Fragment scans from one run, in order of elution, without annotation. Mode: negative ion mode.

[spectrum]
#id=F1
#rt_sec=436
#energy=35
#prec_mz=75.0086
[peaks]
53.6647;23,55.8212;19,57.4955;19,
58.7849;26,67.7228;22,70.2329;21,
73.3721;22,75.0083;100

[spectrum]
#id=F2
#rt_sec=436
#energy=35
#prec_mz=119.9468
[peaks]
50.3092;6,53.1749;7,57.7138;7,
61.9881;100,71.2397;6,82.4509;7,
85.6892;6,86.3083;7,116.1354;6

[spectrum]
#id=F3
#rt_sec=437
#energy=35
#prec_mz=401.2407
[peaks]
61.9880;100,96.1130;8,112.9852;34,
129.0536;11,129.9755;88,323.3202;8,
397.1371;9

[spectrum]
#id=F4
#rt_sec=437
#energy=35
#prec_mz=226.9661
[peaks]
92.9955;69,93.1241;13,102.9883;39,
130.9835;62,141.8944;12,142.9922;100,
158.9780;38,162.9985;51,202.1796;12

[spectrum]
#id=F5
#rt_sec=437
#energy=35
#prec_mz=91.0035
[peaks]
55.4736;78,63.0369;100,65.9666;91,
66.5502;81,66.6955;81,81.5592;82

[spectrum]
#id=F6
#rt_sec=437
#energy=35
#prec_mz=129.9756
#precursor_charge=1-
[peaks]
61.9881;100

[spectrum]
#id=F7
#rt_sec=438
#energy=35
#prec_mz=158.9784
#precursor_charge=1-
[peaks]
59.0479;8,68.9953;10,83.9098;9,
86.9934;15,102.9885;100,115.0391;8,
130.9835;60

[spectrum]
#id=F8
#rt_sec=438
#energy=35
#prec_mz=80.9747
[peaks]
50.8362;82,53.4953;77,55.6823;85,
60.6083;100,63.9624;91,68.2405;81,
68.3207;75,70.3257;70,71.0458;77,
75.3093;82

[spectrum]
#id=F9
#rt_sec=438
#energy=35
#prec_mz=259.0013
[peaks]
58.9586;30,61.9879;38,61.9896;15,
96.1063;14,102.9485;98,146.9383;80,
154.9922;100,174.9986;70,218.0901;14

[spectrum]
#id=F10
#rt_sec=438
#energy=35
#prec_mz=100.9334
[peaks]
63.0029;83,70.3335;94,96.7662;100

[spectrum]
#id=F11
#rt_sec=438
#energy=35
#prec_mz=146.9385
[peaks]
61.9881;100

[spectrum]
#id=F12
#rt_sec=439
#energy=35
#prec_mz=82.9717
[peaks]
52.0011;91,67.1765;90,68.7876;76,
70.1177;100

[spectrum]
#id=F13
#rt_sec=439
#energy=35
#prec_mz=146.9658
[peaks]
61.9881;100

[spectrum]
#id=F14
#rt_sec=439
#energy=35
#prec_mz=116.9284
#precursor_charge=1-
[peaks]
51.0512;6,67.0730;6,69.9093;6,
73.0291;19,73.0312;6,87.0767;5,
99.9255;100,116.9282;77

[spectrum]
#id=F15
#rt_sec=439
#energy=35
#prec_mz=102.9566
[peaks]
51.3065;89,53.9124;85,79.2438;96,
93.5558;100

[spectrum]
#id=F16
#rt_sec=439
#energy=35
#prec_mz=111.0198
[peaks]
88.0854;86,98.1321;76,111.0192;100

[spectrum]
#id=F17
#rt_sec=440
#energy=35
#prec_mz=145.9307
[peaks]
51.0397;16,54.1546;22,61.9881;100,
90.6574;18,107.5027;17,135.9906;19

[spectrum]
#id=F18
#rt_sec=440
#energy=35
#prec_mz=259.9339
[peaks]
55.0843;15,61.9881;100,101.0265;16,
106.1441;16,128.9825;18,183.0823;17,
191.9462;43,221.8422;32

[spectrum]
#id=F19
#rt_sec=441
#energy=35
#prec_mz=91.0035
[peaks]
50.9311;100,65.1637;86,66.7476;91

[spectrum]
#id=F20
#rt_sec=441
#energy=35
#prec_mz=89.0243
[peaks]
58.3898;14,68.3075;14,76.4618;15,
78.6217;14,79.4559;14,89.0242;100

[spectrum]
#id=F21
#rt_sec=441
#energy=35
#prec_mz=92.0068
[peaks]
52.6363;99,85.1734;100

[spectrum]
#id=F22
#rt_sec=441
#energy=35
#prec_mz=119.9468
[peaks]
61.9881;100,63.9687;6,102.0391;6,
103.0953;7

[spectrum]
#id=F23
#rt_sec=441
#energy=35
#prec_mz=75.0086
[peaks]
53.6938;20,62.1595;26,63.6912;24,
67.0400;24,75.0083;100

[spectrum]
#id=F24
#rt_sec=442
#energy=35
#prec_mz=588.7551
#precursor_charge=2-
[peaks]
112.9852;33,164.0712;18,166.0619;100,
248.9602;20,296.1732;22,314.1835;87,
315.1873;21,338.1100;45,343.1299;46,
344.1936;33,579.2473;83,579.7488;68,
580.2502;44,588.7537;73

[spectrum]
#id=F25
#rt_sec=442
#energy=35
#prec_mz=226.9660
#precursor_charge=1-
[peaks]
51.9808;18,61.9879;18,86.9933;25,
92.9956;90,102.9884;36,109.0254;18,
130.1511;15,130.9835;100,142.9925;91,
158.9783;34,162.9985;35,197.8419;20

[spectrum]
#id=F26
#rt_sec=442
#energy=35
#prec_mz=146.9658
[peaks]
61.9881;100

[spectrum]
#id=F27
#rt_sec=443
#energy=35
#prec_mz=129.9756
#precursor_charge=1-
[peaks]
61.9881;100

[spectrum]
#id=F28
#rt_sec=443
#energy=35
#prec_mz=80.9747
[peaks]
61.0943;88,62.4937;100,63.3052;84,
63.8233;84,64.6024;82,68.0975;89,
79.4544;87

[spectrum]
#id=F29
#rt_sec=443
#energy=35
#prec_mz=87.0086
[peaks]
55.3595;100,55.6897;94,56.7740;79,
66.5581;84,73.7024;73

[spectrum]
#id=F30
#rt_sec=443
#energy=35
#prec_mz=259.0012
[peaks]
58.9586;15,61.9880;27,70.0789;11,
102.9485;82,130.1424;10,146.9381;47,
154.9922;100,174.9984;51

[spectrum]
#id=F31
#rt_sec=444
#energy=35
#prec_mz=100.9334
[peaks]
52.8379;100,58.8636;90,58.8796;88,
79.4699;98,90.0734;92,94.1575;96

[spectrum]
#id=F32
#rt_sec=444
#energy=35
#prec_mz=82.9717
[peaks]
56.4208;100,63.8311;95,69.3602;99

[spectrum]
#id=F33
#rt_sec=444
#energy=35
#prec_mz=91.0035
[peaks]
55.9848;96,56.2012;95,62.6827;88,
71.1328;100,79.6348;83,84.4483;95

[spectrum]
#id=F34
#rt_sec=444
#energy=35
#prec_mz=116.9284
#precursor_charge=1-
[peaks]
54.4641;5,54.7623;5,73.0291;22,
79.6236;5,80.4535;5,80.4721;5,
89.1804;5,99.9255;100,102.2220;6,
106.3193;5,112.2851;5,116.9282;67

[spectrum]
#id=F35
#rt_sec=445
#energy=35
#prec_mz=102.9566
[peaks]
55.1172;88,59.9839;100,61.6768;79,
65.8694;89,100.7140;94

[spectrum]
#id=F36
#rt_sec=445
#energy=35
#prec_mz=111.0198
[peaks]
58.9807;44,71.9543;38,78.9587;66,
111.0195;100

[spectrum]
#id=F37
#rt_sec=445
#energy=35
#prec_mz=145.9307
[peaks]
51.0455;20,59.9496;21,61.9881;100,
100.9334;22,106.9622;22,107.9702;22

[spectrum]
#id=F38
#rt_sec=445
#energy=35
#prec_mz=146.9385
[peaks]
61.9881;100

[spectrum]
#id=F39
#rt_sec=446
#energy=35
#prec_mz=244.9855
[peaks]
68.9954;15,100.0623;14,133.8585;14,
180.9892;100

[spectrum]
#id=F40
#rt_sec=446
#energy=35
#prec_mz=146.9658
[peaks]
61.9881;100

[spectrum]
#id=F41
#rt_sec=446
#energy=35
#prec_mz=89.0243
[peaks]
61.3230;14,61.4319;16,62.4922;14,
65.1987;15,65.8597;14,68.4923;16,
69.6497;13,70.0360;17,74.8724;15,
76.6320;18,84.1477;16,89.0242;100

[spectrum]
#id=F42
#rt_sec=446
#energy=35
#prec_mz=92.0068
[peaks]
58.3613;78,61.1604;84,76.9348;100

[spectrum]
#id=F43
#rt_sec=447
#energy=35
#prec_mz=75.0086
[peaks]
75.0085;100

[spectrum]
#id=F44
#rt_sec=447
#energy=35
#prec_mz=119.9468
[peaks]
56.5757;6,58.7603;6,59.3159;5,
61.9881;100,64.7837;6,100.4621;6

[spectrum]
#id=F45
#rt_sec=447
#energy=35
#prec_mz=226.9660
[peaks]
64.8840;13,86.9489;15,92.9952;61,
102.9883;41,114.9885;17,130.9832;100,
142.9923;88,158.9783;24,162.9984;56

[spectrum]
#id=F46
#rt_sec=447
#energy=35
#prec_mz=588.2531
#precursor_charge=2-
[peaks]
61.9879;67,67.0985;68,112.9853;100,
146.9656;94,162.7613;68,166.0617;90,
248.9603;76,261.2144;65,316.9487;76,
368.9061;67,464.1538;66,922.5265;75,
1043.0261;93,1146.1575;72

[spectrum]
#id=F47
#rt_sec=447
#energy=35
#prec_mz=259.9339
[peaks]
55.0663;13,61.9881;100,87.0964;15,
130.9678;16,137.9042;14,149.8212;15,
154.9919;27,164.9983;15,191.9459;35

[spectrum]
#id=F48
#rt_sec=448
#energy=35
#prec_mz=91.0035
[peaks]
58.0089;100,69.1499;87,78.1047;97

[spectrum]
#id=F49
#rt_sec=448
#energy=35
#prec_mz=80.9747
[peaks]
55.3278;79,56.7391;81,73.6971;95,
74.5531;100

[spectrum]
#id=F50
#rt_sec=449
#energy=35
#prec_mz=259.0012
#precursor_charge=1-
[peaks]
61.9879;34,83.9226;12,102.9484;83,
104.9655;10,136.1256;15,146.9382;48,
146.9608;16,154.9923;100,174.9564;11,
174.9984;49,191.9460;13,230.8560;10

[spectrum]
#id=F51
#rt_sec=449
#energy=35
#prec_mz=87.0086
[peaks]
50.3586;73,54.9882;63,75.0947;70,
75.4857;59,87.0082;100

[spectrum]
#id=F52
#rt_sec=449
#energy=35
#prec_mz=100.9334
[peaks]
54.2432;100,66.0994;84,72.9777;90

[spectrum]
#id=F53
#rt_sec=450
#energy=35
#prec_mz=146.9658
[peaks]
61.9881;100

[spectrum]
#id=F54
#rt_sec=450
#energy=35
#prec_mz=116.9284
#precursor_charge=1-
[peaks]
52.2681;5,53.7128;5,56.3058;5,
56.3610;5,58.7467;7,61.6516;5,
73.0291;23,75.8618;5,89.8471;5,
98.8383;5,99.9255;100,116.9282;78

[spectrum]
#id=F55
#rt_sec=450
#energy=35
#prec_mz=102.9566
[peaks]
53.2620;83,56.3381;100,60.9233;90,
62.1089;88,76.5176;84,82.0213;75,
94.9845;81,95.5134;91

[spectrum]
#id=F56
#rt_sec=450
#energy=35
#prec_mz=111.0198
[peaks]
74.9613;34,77.8745;32,111.0195;100

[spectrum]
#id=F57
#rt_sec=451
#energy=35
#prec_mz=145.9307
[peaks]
61.9879;100,63.0462;28,79.8979;22,
143.1669;20

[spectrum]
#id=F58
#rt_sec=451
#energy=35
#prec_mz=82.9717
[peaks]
51.9040;89,56.6349;91,63.2132;92,
64.0187;98,77.5287;88,79.9308;100

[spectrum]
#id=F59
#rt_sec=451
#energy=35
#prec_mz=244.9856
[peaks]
55.0137;10,61.9880;16,78.8741;9,
118.1440;10,126.9534;10,180.9891;100,
229.1910;10

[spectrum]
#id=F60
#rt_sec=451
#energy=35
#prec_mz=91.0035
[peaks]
53.2321;94,85.4794;100

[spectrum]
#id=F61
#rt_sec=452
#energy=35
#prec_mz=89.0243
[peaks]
50.9221;17,53.8966;13,66.0170;13,
89.0241;100

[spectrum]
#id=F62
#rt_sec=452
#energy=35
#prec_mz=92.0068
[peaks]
50.2198;89,60.4933;79,62.2630;100,
73.4746;89,89.5943;88

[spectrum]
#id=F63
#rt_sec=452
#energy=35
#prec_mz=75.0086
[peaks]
54.1051;29,75.0083;100

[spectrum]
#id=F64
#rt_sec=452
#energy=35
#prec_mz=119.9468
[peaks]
56.0342;6,57.5227;5,61.3721;6,
61.9881;100,71.7801;7,73.1348;5,
77.3403;6,82.7109;5,84.7622;5,
88.1697;5,100.1165;6,109.6402;7,
112.5127;5

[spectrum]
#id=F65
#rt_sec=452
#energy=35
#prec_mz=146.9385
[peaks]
61.9881;100

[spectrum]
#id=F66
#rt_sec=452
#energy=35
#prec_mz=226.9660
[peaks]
60.0104;13,92.9953;67,102.9881;45,
130.9833;100,133.9411;18,142.9922;81,
158.9782;33,162.9987;58

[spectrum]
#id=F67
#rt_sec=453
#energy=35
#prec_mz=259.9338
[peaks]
61.9881;100,136.8592;14,154.9920;32,
161.8614;15,174.9989;15,191.9457;50

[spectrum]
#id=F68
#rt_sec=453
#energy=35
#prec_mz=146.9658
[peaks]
61.9881;100

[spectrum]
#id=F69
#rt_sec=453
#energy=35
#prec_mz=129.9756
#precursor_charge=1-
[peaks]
61.9881;100

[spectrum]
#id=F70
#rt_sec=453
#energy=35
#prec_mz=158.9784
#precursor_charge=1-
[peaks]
63.8903;9,68.9953;22,94.0765;8,
102.9884;100,130.9834;63,131.9300;9

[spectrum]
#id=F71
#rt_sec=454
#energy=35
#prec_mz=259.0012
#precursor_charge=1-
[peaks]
58.9584;16,61.9880;31,71.9358;11,
97.0744;10,97.0780;10,99.8581;10,
102.9486;68,139.0630;12,146.9384;55,
154.9922;100,174.9990;50,183.1541;11,
183.9690;11,191.9467;12

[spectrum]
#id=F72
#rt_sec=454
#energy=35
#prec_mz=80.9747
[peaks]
51.8046;91,56.9729;84,58.8066;90,
61.4301;100,62.2269;85,65.1381;92

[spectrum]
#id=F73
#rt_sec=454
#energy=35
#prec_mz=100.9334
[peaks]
56.4044;93,58.8590;100,71.4266;82,
73.0429;82,74.4152;90,79.9807;76,
82.9561;85

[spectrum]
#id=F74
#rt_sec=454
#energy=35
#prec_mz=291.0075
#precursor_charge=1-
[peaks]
61.9880;28,77.8922;15,116.9951;34,
166.9922;86,186.9983;100,207.0047;29,
208.9842;20,222.0453;17

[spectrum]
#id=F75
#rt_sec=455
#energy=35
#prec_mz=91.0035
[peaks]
57.7066;99,69.8021;100

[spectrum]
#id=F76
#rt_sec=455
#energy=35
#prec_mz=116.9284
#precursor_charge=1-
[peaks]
73.0291;18,91.0466;5,99.9255;100,
105.0840;4,116.9282;67

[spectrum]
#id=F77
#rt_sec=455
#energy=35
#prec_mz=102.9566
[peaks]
53.3529;85,58.7678;86,80.6942;84,
92.5766;85,101.1347;100

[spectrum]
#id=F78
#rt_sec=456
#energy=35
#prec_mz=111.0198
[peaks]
53.6932;65,56.3289;58,61.3727;59,
65.2377;69,101.0345;74,104.5564;57,
111.0195;100

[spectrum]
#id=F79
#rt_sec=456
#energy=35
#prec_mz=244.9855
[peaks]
61.9880;11,68.9954;16,104.1107;8,
130.9912;8,180.9892;100,215.0132;7

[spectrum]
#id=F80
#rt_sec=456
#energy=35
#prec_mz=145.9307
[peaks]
50.6365;23,61.9879;100,63.0669;29,
68.8102;25,85.4418;27,112.4327;24,
114.2626;27,126.1635;24

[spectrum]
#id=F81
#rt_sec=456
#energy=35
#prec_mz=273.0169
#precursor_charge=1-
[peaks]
61.9879;76,84.8675;47,86.0359;47,
92.9952;57,122.9105;48,128.9951;60,
149.9755;51,149.9825;52,149.9897;85,
150.0110;43,158.0353;46,169.0079;100,
237.9920;44

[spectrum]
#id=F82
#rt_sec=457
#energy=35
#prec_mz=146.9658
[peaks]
61.9881;100

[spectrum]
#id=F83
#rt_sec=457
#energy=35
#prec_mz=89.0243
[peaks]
81.9104;14,89.0242;100

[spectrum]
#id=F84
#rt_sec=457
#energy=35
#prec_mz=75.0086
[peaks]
50.6132;20,54.8488;21,75.0083;100

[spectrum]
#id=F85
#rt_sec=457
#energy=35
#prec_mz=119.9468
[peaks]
54.9713;5,61.9881;100,62.0518;6,
77.0894;6

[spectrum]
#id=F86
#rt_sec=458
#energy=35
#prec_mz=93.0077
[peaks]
50.0409;93,55.5776;79,60.2338;81,
60.2999;100,61.4750;84,61.4882;82,
85.3502;90,87.5205;80,88.7914;86

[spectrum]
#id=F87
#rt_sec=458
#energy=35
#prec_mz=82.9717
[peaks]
60.8699;100

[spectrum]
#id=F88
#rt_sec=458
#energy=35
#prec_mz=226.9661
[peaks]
71.9206;11,92.9954;58,102.9882;45,
118.9920;11,127.0519;10,130.9832;88,
138.8374;12,142.9924;100,158.9780;33,
162.9981;44

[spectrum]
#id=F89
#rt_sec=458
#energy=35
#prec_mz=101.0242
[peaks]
50.1446;90,51.3440;86,52.7910;77,
62.2148;94,69.4402;100,69.4434;81,
69.9910;95,93.4431;90

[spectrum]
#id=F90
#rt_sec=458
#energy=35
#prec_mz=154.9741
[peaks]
66.9942;100,78.9782;22,110.9839;94,
111.0194;61

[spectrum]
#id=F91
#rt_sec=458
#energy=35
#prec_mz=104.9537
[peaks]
53.0464;92,63.6170;93,69.8849;84,
74.6245;97,82.5742;94,102.6325;84,
103.1897;100

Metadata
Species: Vibrio cholerae
MS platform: Thermo Fusion Orbitrap
Study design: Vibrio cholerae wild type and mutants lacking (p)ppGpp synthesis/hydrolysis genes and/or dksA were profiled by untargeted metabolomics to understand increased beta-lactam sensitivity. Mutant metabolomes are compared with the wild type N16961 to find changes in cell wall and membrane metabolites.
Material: bacterial cells
Method: rp neg
Strain: N16961 background
This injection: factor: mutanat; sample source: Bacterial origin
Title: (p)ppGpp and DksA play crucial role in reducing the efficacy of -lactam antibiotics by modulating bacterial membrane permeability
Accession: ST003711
